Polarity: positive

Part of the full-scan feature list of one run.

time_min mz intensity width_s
5.18 105.035 3.4e1 3
5.19 539.235 4.3e1 6
5.19 197.120 3.7e1 3
5.20 149.027 3.2e1 4
5.22 177.055 5.2e1 19
5.22 128.953 4.5e1 52
5.23 440.072 1.1e2 3
5.23 536.026 7.2e1 4
5.23 384.146 6.5e1 4
5.23 437.063 5.8e1 3
5.23 617.259 5.7e1 4
5.23 220.083 4.9e1 3
5.23 524.022 4.4e1 3
5.23 280.015 3.1e1 3
5.23 618.274 3.0e1 2
5.23 747.328 9.7e1 3
5.23 204.088 5.4e1 3
5.23 538.022 4.9e1 4
5.23 238.095 4.5e1 4
5.23 400.146 3.5e1 2
5.24 385.134 3.4e1 3
5.25 537.114 1.3e2 6
5.25 147.938 7.8e1 7
5.25 481.192 6.4e1 3
5.25 438.042 3.0e1 4
5.26 487.126 1.3e2 4
5.26 339.071 5.9e1 4
5.26 335.060 5.6e1 4
5.26 141.986 3.6e1 12
5.26 231.048 3.2e1 4
5.27 783.316 1.2e2 3
5.27 799.313 1.0e2 3
5.27 182.964 5.7e1 4
5.27 133.101 3.7e1 3
5.27 619.249 3.4e1 3
5.28 191.143 6.0e1 3
5.29 839.337 8.2e1 4
5.29 388.158 4.1e1 4
5.29 463.180 3.7e1 7
5.29 283.014 3.6e1 3
